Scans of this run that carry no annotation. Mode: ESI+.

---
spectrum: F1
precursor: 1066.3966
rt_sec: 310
peakList:
  1040.544: 205
  1039.548: 534
  925.495: 198
  813.429: 210
  812.408: 400
  683.366: 253
  644.237: 167
  554.326: 282
  516.174: 386
  440.181: 242
  439.194: 167
  427.237: 154
  426.231: 359
  385.132: 271
  329.180: 200
  297.191: 176
  283.140: 179
  270.109: 289
  258.144: 802
  246.090: 198
  240.133: 195
  230.113: 315
  216.094: 282
  213.088: 240
  201.124: 200
  136.073: 316
  129.102: 193
  120.081: 999

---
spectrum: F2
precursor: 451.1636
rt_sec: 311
peakList:
  451.169: 61
  405.215: 61
  395.098: 86
  393.082: 559
  391.023: 59
  355.034: 106
  339.024: 84
  338.139: 69
  338.021: 217
  337.022: 999
  331.134: 105
  288.141: 86
  236.234: 66
  231.081: 67
  230.002: 58
  227.044: 99
  183.103: 101
  181.029: 92
  175.016: 195
  165.025: 142
  163.009: 122
  151.020: 58
  131.086: 138
  119.053: 73
  115.042: 97
  113.103: 77
  98.984: 84
  83.050: 97

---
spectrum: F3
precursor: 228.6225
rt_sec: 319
peakList:
  200.076: 48
  199.073: 189
  198.067: 29
  184.106: 199
  183.102: 999
  182.094: 98
  181.085: 107
  174.055: 80
  169.089: 28
  168.081: 55
  167.081: 86
  166.075: 348
  165.068: 73
  163.063: 30
  162.056: 28
  159.068: 27
  156.044: 29
  147.042: 26
  146.061: 23
  131.071: 27
  129.035: 29
  128.050: 33

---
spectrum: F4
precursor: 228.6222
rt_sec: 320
peakList:
  211.126: 31
  200.076: 105
  199.073: 230
  198.063: 46
  185.104: 61
  184.107: 223
  183.102: 999
  182.096: 101
  181.085: 110
  174.054: 60
  170.096: 33
  169.089: 42
  168.082: 86
  167.111: 28
  167.081: 74
  166.144: 37
  166.073: 319
  165.070: 42
  163.056: 30
  162.033: 38
  157.019: 30
  147.060: 80
  147.043: 88
  129.033: 46
  128.050: 40
  113.960: 29
  105.035: 79
  90.044: 31

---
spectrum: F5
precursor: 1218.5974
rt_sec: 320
peakList:
  1170.567: 118
  1039.544: 401
  844.341: 172
  813.427: 118
  812.414: 199
  683.371: 192
  644.236: 196
  554.329: 190
  517.181: 137
  516.176: 382
  440.175: 243
  427.235: 107
  426.237: 398
  385.137: 163
  368.126: 134
  367.128: 120
  359.176: 134
  297.193: 151
  283.142: 124
  259.142: 121
  258.142: 999
  258.115: 117
  216.100: 110
  213.083: 177
  169.094: 185
  136.074: 129
  129.105: 160
  120.078: 282

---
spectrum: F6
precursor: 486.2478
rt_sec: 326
peakList:
  377.059: 67
  375.174: 70
  370.232: 68
  361.093: 61
  304.899: 48
  292.216: 65
  274.144: 220
  246.040: 60
  233.184: 47
  215.112: 66
  214.116: 97
  213.111: 999
  198.123: 73
  198.089: 93
  197.116: 59
  146.063: 166
  133.100: 49
  124.990: 60
  101.064: 54

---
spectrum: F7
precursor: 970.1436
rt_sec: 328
peakList:
  813.410: 149
  812.412: 284
  782.411: 97
  715.268: 161
  584.226: 138
  568.203: 151
  567.203: 321
  554.328: 112
  549.188: 145
  440.178: 143
  427.235: 101
  426.235: 254
  298.099: 103
  276.132: 142
  258.142: 310
  246.095: 104
  240.133: 117
  230.113: 124
  219.079: 94
  216.098: 144
  213.082: 193
  173.131: 131
  172.109: 107
  169.096: 102
  141.099: 104
  136.077: 196
  129.100: 174
  120.081: 999

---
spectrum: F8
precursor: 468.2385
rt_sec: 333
peakList:
  468.240: 26
  409.166: 36
  406.461: 27
  393.037: 26
  382.837: 24
  357.176: 28
  353.195: 26
  345.108: 24
  343.061: 25
  328.964: 33
  313.212: 30
  289.205: 23
  288.157: 25
  198.120: 130
  197.169: 26
  197.118: 999
  196.112: 148
  188.044: 26
  184.109: 53
  183.107: 83
  182.097: 36
  159.062: 37
  154.942: 25
  140.987: 29

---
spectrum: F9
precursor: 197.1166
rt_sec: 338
peakList:
  197.117: 999
  195.099: 182
  194.096: 67
  183.097: 141
  182.093: 646
  181.086: 258
  178.076: 67
  177.022: 33
  170.078: 28
  168.079: 33
  167.083: 68
  166.072: 136
  165.070: 40
  156.085: 64
  155.990: 40
  155.083: 735
  155.041: 30
  154.076: 100
  153.067: 63
  145.068: 28
  130.058: 54
  129.068: 45
  127.059: 29
  121.013: 29
  118.078: 38

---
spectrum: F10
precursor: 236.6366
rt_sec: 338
peakList:
  198.121: 25
  197.117: 137
  184.106: 83
  183.102: 999
  182.096: 266
  180.084: 28
  167.082: 24
  166.077: 56
  135.079: 25

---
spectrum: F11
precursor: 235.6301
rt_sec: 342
peakList:
  198.123: 78
  197.117: 367
  196.111: 34
  184.105: 153
  183.101: 999
  182.094: 147
  181.085: 64
  169.089: 23
  166.074: 53
  163.063: 43
  162.056: 35
  155.083: 32
  146.060: 25

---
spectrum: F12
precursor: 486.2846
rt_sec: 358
peakList:
  486.284: 571
  471.261: 39
  212.137: 106
  211.133: 570
  210.126: 22
  198.120: 147
  197.117: 999
  196.111: 106

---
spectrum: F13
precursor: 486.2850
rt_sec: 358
peakList:
  486.284: 399
  471.261: 31
  212.137: 74
  211.133: 462
  210.126: 25
  198.121: 135
  197.117: 999
  196.111: 116

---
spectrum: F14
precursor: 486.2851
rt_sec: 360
peakList:
  486.284: 185
  484.269: 370
  469.242: 29
  212.137: 190
  211.132: 822
  210.128: 33
  199.126: 22
  198.119: 167
  197.117: 999
  196.110: 82

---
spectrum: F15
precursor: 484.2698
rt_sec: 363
peakList:
  484.269: 684
  470.249: 24
  469.246: 80
  466.259: 23
  212.137: 242
  211.133: 999
  210.127: 95
  198.121: 217
  197.118: 871
  196.111: 138

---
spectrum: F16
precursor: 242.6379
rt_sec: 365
peakList:
  212.137: 73
  211.133: 49
  210.121: 46
  198.123: 130
  197.118: 999
  196.112: 97
  195.101: 43
  182.091: 123
  174.050: 22
  164.066: 33
  163.064: 35
  162.057: 23
  155.080: 21
  146.061: 21
  144.056: 27
  143.085: 21
  120.082: 22
  119.041: 22
  117.068: 22
  106.063: 20
  102.047: 30

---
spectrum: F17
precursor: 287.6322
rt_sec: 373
peakList:
  274.013: 225
  257.003: 122
  256.003: 999
  252.955: 286
  240.955: 159
  240.099: 299
  240.010: 213
  237.990: 742
  237.062: 107
  232.951: 348
  231.926: 209
  226.941: 146
  215.051: 126
  214.938: 897
  206.932: 146
  196.929: 530
  188.921: 234
  184.072: 925
  181.025: 172
  178.918: 222
  170.914: 150
  153.986: 132
  146.974: 110
  125.000: 544
  109.102: 119
  104.109: 172
  102.094: 158
  98.985: 152

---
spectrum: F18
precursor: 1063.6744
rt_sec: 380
peakList:
  1063.673: 324
  546.346: 46
  545.344: 254
  544.340: 942
  542.322: 57
  526.330: 48
  522.346: 44
  521.343: 256
  520.340: 999
  502.330: 55
  483.249: 25
  184.073: 366
  104.107: 152

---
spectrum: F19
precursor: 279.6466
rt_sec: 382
peakList:
  246.991: 77
  234.990: 70
  228.979: 181
  216.977: 613
  214.935: 71
  210.965: 107
  205.947: 133
  198.966: 193
  192.958: 195
  190.962: 823
  185.074: 65
  184.073: 999
  180.954: 249
  172.950: 242
  167.021: 155
  166.059: 84
  162.946: 207
  154.941: 213
  149.011: 181
  136.930: 144
  133.103: 78
  131.003: 188
  125.001: 241
  118.919: 101
  112.991: 125
  104.107: 419
  98.984: 100
  86.097: 77

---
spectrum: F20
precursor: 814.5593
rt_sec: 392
peakList:
  812.488: 73
  520.353: 39
  519.327: 140
  518.324: 639
  461.251: 40
  460.249: 156
  459.249: 999
  453.916: 31
  313.270: 55
  185.089: 49
  134.096: 35
  123.083: 32
  105.113: 35
  104.109: 156
  86.099: 40

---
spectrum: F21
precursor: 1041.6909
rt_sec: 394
peakList:
  1041.691: 287
  548.363: 49
  547.360: 251
  546.357: 965
  528.346: 50
  498.345: 33
  497.344: 241
  496.341: 999
  478.329: 55
  184.073: 405
  104.108: 170

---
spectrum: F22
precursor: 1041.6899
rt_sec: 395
peakList:
  1041.688: 218
  1039.676: 35
  548.360: 47
  547.359: 245
  546.355: 964
  545.340: 44
  544.337: 138
  528.344: 54
  522.353: 58
  520.332: 31
  519.326: 58
  518.320: 238
  498.347: 44
  497.343: 257
  496.340: 999
  485.265: 54
  479.335: 21
  478.327: 61
  460.255: 25
  459.247: 89
  185.075: 36
  184.073: 573
  104.107: 236

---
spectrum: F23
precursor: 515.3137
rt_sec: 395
peakList:
  478.327: 77
  460.252: 55
  459.248: 999
  449.200: 24
  415.220: 29
  314.278: 20
  313.274: 304
  240.099: 27
  216.976: 36
  184.074: 59
  164.992: 24
  146.982: 139
  104.108: 318
  86.097: 21

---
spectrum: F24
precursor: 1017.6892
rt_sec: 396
peakList:
  1017.685: 155
  544.341: 26
  524.365: 22
  523.357: 140
  522.355: 430
  520.337: 23
  518.320: 45
  498.340: 31
  497.344: 155
  496.340: 623
  478.328: 46
  459.249: 28
  185.076: 49
  184.073: 999
  104.107: 70

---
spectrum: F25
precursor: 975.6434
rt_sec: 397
peakList:
  544.333: 95
  518.324: 46
  498.345: 22
  497.343: 270
  496.340: 999
  485.257: 34
  479.331: 25
  478.330: 45
  313.275: 22
  184.073: 260
  104.108: 133

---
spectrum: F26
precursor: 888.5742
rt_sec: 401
peakList:
  546.344: 48
  545.341: 273
  544.337: 999
  487.270: 23
  486.267: 175
  485.264: 733
  146.983: 39
  104.107: 186

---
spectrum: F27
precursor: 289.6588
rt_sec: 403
peakList:
  274.012: 240
  270.967: 90
  256.002: 483
  252.955: 183
  246.990: 78
  240.097: 103
  240.004: 85
  237.993: 286
  232.949: 144
  228.976: 215
  216.977: 459
  214.940: 361
  210.966: 117
  196.929: 224
  192.957: 117
  190.960: 429
  188.926: 110
  185.075: 95
  184.073: 999
  181.024: 79
  180.956: 174
  162.946: 154
  149.012: 82
  136.932: 71
  131.003: 88
  125.000: 272
  112.991: 165
  104.108: 455

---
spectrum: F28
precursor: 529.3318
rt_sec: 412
peakList:
  492.346: 26
  490.361: 21
  474.270: 36
  473.265: 999
  472.293: 180
  471.287: 890
  429.242: 26
  327.289: 173
  216.978: 24
  184.075: 27
  164.992: 22
  146.982: 200
  104.108: 246

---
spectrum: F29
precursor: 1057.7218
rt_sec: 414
peakList:
  1055.735: 85
  726.559: 26
  725.553: 38
  693.710: 25
  636.990: 27
  591.341: 26
  572.360: 26
  571.354: 33
  570.353: 107
  562.393: 44
  550.377: 62
  549.372: 192
  548.370: 659
  542.495: 27
  532.334: 31
  530.362: 96
  511.360: 73
  511.283: 59
  510.357: 349
  509.377: 298
  508.374: 999
  492.349: 24
  473.267: 25
  471.292: 37
  441.763: 26
  299.096: 25
  184.073: 261
  104.107: 301

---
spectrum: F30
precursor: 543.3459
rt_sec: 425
peakList:
  543.341: 41
  488.286: 48
  487.279: 642
  364.024: 24
  342.309: 84
  341.304: 999
  322.958: 21
  285.276: 46
  267.270: 30
  241.101: 20
  240.099: 144
  216.979: 43
  184.073: 32
  181.021: 25
  164.991: 59
  146.981: 653
  109.103: 24
  104.108: 81
  86.098: 32

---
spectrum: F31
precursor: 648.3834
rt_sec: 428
peakList:
  648.382: 999
  602.024: 59
  577.343: 36
  535.311: 79
  531.301: 41
  503.348: 41
  496.367: 38
  488.292: 44
  424.204: 40
  366.922: 41
  337.100: 129
  324.298: 44
  322.179: 40
  319.202: 40
  317.169: 41
  301.169: 51
  264.269: 37
  216.139: 38
  214.145: 87
  192.137: 39
  185.076: 67
  184.073: 199
  173.148: 39
  165.086: 48
  165.029: 38
  124.082: 56
  115.034: 48
  103.079: 55

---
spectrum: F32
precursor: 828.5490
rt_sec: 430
peakList:
  828.541: 112
  810.613: 65
  770.485: 48
  769.483: 85
  767.457: 52
  689.396: 37
  681.484: 38
  646.479: 92
  645.496: 182
  546.363: 91
  527.368: 39
  524.393: 42
  496.375: 38
  489.239: 69
  488.271: 48
  487.274: 67
  327.216: 42
  249.260: 40
  239.152: 38
  219.156: 40
  185.075: 76
  184.073: 999
  159.140: 43
  146.981: 121
  145.120: 50
  125.002: 84
  102.066: 65
  93.072: 44

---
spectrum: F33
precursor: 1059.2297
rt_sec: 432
peakList:
  1049.745: 29
  1048.741: 97
  1047.736: 170
  627.475: 21
  548.359: 36
  547.358: 202
  546.354: 755
  538.384: 28
  526.376: 57
  525.375: 259
  524.372: 999
  506.359: 61
  488.282: 54
  487.280: 234
  184.073: 202
  104.107: 173

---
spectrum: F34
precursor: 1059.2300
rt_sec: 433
peakList:
  1049.740: 29
  1048.744: 88
  1047.740: 157
  548.359: 41
  547.356: 222
  546.353: 699
  538.389: 34
  526.377: 39
  525.374: 258
  524.371: 999
  506.362: 51
  488.281: 80
  487.279: 240
  184.072: 241
  104.108: 210

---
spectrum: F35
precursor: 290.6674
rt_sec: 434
peakList:
  267.784: 69
  245.163: 71
  240.026: 72
  228.979: 149
  228.139: 67
  227.021: 75
  216.978: 606
  210.973: 83
  208.971: 108
  198.966: 205
  192.955: 83
  190.962: 266
  184.073: 999
  172.949: 73
  167.018: 157
  164.025: 95
  163.012: 173
  162.945: 308
  154.944: 71
  149.010: 84
  143.010: 131
  136.934: 71
  131.001: 104
  112.989: 167
  110.104: 71
  105.115: 107
  104.107: 522
  86.095: 105

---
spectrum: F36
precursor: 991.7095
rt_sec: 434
peakList:
  546.353: 44
  526.377: 39
  525.374: 299
  524.370: 999
  506.358: 50
  184.073: 255
  104.107: 59

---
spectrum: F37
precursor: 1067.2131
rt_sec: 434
peakList:
  1067.206: 35
  805.531: 25
  547.355: 207
  546.353: 999
  538.385: 42
  524.372: 40
  488.284: 60
  487.278: 370
  105.110: 25
  104.108: 211

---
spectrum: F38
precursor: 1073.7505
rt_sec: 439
peakList:
  1073.746: 199
  802.532: 31
  725.563: 32
  714.445: 28
  627.477: 29
  573.362: 44
  572.362: 81
  564.415: 60
  552.393: 35
  551.389: 285
  550.385: 999
  547.356: 29
  546.352: 23
  532.373: 79
  526.379: 58
  525.374: 252
  525.289: 43
  524.369: 946
  522.333: 26
  514.514: 27
  513.293: 64
  506.368: 32
  422.344: 22
  185.076: 51
  184.075: 356
  131.083: 23
  105.070: 26
  104.108: 248

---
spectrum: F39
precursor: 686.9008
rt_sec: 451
peakList:
  682.560: 39
  606.625: 32
  521.505: 91
  520.509: 205
  512.211: 37
  511.211: 33
  505.509: 32
  504.516: 35
  502.498: 45
  366.138: 41
  290.088: 91
  282.277: 209
  266.276: 32
  265.268: 151
  264.267: 999
  252.267: 85
  204.085: 166
  197.045: 65
  194.116: 50
  186.076: 219
  184.073: 185
  172.061: 34
  168.064: 49
  167.035: 70
  166.047: 61
  144.064: 71
  138.056: 229
  126.053: 113

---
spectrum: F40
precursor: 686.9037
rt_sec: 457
peakList:
  682.556: 38
  521.511: 121
  520.512: 196
  504.513: 48
  502.496: 40
  478.327: 60
  290.085: 336
  283.281: 98
  282.279: 239
  272.085: 74
  265.274: 306
  264.267: 999
  252.264: 127
  204.086: 398
  197.047: 129
  187.078: 55
  186.076: 259
  184.072: 537
  168.068: 44
  167.032: 39
  151.036: 55
  145.064: 41
  144.067: 218
  142.047: 44
  138.057: 100
  126.055: 198
  121.027: 38
  96.045: 64

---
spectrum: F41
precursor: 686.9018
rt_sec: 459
peakList:
  683.571: 26
  682.566: 80
  521.511: 52
  520.507: 180
  504.513: 50
  502.498: 85
  308.100: 32
  290.088: 161
  282.278: 104
  272.071: 25
  265.269: 153
  264.267: 999
  252.267: 85
  232.084: 41
  230.072: 28
  204.086: 300
  198.045: 56
  197.046: 58
  196.058: 33
  186.075: 276
  184.072: 203
  168.065: 101
  150.054: 37
  144.065: 133
  142.050: 25
  138.054: 122
  126.054: 108
  98.060: 33

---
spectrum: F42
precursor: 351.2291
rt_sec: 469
peakList:
  331.219: 51
  312.165: 49
  309.153: 70
  264.262: 101
  263.250: 59
  262.252: 397
  239.180: 60
  239.085: 67
  185.075: 52
  184.072: 999
  181.011: 46
  175.026: 51
  168.166: 64
  161.986: 47
  160.970: 55
  150.126: 57
  149.134: 50
  136.969: 53
  124.998: 65
  108.956: 63
  103.096: 74

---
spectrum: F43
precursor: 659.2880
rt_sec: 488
peakList:
  659.290: 999
  597.382: 33
  583.256: 38
  582.249: 22
  564.338: 23
  534.580: 24
  519.320: 27
  478.330: 25
  451.262: 23
  428.498: 29
  394.090: 22
  379.222: 36
  352.235: 30
  351.221: 112
  339.031: 30
  284.266: 23
  259.998: 24
  223.138: 22
  213.028: 21
  209.114: 21
  204.083: 26
  196.056: 24
  184.127: 23
  184.074: 28
  177.114: 26
  149.059: 21
  131.071: 41
  125.095: 25

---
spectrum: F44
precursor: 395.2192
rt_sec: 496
peakList:
  367.197: 272
  331.177: 138
  329.178: 136
  327.158: 258
  203.020: 223
  199.027: 185
  195.068: 189
  191.001: 370
  189.004: 712
  185.010: 212
  181.051: 167
  179.000: 140
  177.004: 495
  176.987: 421
  175.995: 154
  174.989: 999
  173.010: 385
  170.994: 341
  157.018: 166
  156.978: 138
  150.957: 153
  149.010: 278
  148.962: 411
  145.015: 148
  142.998: 163
  140.983: 207
  130.999: 181
  116.985: 304

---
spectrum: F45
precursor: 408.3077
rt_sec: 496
peakList:
  266.172: 322
  251.180: 89
  250.176: 999
  248.160: 52
  236.161: 41
  206.150: 119
  206.115: 37
  192.133: 150
  184.072: 20
  178.119: 298
  174.988: 28
  166.082: 22
  164.104: 125
  150.088: 82
  136.071: 60
  108.043: 30
  94.028: 66

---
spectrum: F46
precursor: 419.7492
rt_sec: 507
peakList:
  352.182: 272
  337.202: 322
  335.173: 342
  334.167: 576
  257.999: 133
  239.057: 212
  227.059: 138
  203.031: 161
  191.002: 282
  189.005: 336
  187.002: 230
  185.014: 352
  184.074: 999
  183.036: 245
  181.023: 213
  179.036: 230
  178.983: 140
  176.986: 197
  174.993: 232
  171.036: 154
  170.997: 240
  168.976: 165
  163.016: 756
  157.016: 223
  156.980: 213
  131.000: 194
  124.998: 453
  93.071: 145

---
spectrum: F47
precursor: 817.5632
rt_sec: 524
peakList:
  807.575: 41
  806.571: 80
  770.483: 44
  769.479: 96
  646.489: 63
  645.487: 137
  185.075: 41
  184.073: 999
  146.981: 55
  124.999: 28

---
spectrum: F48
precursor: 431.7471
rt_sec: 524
peakList:
  420.258: 135
  419.257: 295
  383.167: 138
  382.165: 115
  237.042: 106
  230.994: 97
  217.018: 122
  215.028: 103
  213.003: 100
  209.010: 261
  205.017: 106
  203.005: 113
  191.001: 115
  189.006: 252
  185.075: 108
  184.073: 999
  181.025: 203
  177.023: 150
  174.987: 126
  171.000: 120
  166.999: 193
  166.059: 96
  163.015: 784
  158.995: 117
  154.999: 95
  140.987: 267
  124.999: 317
  86.097: 237

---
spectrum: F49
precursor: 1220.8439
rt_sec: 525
peakList:
  830.558: 84
  829.555: 282
  828.551: 513
  808.576: 50
  807.572: 234
  806.569: 371
  771.480: 26
  770.478: 95
  769.479: 215
  646.486: 73
  645.486: 197
  623.504: 35
  185.077: 60
  184.073: 999
  146.982: 51

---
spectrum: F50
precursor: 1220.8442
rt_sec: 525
peakList:
  830.560: 61
  829.555: 239
  828.552: 432
  808.578: 42
  807.574: 156
  806.571: 332
  770.486: 88
  769.479: 183
  646.487: 80
  645.485: 163
  623.506: 41
  185.076: 53
  184.072: 999
  146.981: 46

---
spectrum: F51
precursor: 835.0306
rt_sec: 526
peakList:
  832.574: 40
  648.496: 34
  647.495: 29
  646.489: 27
  625.507: 25
  624.503: 47
  623.503: 116
  606.252: 30
  552.337: 39
  551.332: 192
  550.329: 635
  514.248: 33
  497.232: 24
  496.230: 73
  491.257: 23
  480.347: 36
  479.330: 162
  478.329: 480
  419.250: 29
  365.975: 24
  363.985: 44
  191.128: 22
  185.076: 52
  184.073: 999
  177.110: 25
  133.087: 25
  124.999: 22
  103.074: 21

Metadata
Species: Mus musculus
Acquired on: impact
Material: caecum tissue
Extract: methanol-water (1:1)
Health: colorectal cancer
Method: C18 RP-UHPLC, Bruker Maxis Impact, positive ESI
Project: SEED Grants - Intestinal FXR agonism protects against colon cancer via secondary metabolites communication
